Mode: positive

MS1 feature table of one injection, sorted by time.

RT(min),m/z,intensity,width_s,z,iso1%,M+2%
3.36,385.102,2.3e1,3,-,-,-
3.39,149.934,5.0e1,6,-,-,-
3.39,112.015,3.8e1,7,-,-,-
3.39,384.839,3.3e1,4,-,-,-
3.40,140.994,1.0e2,7,-,-,-
3.41,186.955,7.5e1,7,-,-,-
3.41,142.992,4.4e1,6,-,-,-
3.41,300.856,2.4e1,3,-,-,-
3.42,380.835,3.6e1,17,-,-,-
3.42,139.985,7.6e1,6,-,-,-
3.42,149.022,3.1e1,21,-,-,-
3.42,126.965,3.0e1,7,-,-,-
3.42,267.894,2.3e1,4,-,-,-
3.44,298.865,2.4e1,4,-,-,-
3.44,416.157,2.2e1,3,-,-,-
3.45,399.157,4.9e1,3,-,-,-
3.47,140.993,1.1e2,26,-,-,-
3.47,177.054,4.3e1,12,-,-,-
3.47,119.958,2.8e1,28,-,-,-
3.47,100.959,2.3e1,6,-,-,-
3.48,114.960,6.1e1,9,-,-,-
3.48,297.078,3.7e1,15,-,-,-
3.49,108.960,2.8e1,15,-,-,-
3.50,130.967,6.1e1,20,-,-,-
3.51,182.962,7.1e1,74,-,-,-
3.51,114.958,6.1e1,10,-,-,-
3.53,142.989,4.7e1,10,-,-,-
3.53,281.047,2.3e1,11,-,-,-
3.53,384.835,3.6e1,10,-,-,-
3.54,313.906,2.3e1,6,-,-,-
3.55,149.931,6.7e1,23,-,-,-
3.55,130.159,4.5e1,4,-,-,-
3.55,539.130,2.9e1,3,-,-,-
3.56,147.936,6.7e1,7,-,-,-
3.56,156.985,2.6e1,4,-,-,-
3.57,182.961,5.0e1,5,-,-,-
3.57,297.081,4.6e1,9,-,-,-
3.57,382.837,3.9e1,16,-,-,-
3.57,119.960,2.9e1,5,-,-,-
3.58,178.989,4.5e1,25,-,-,-
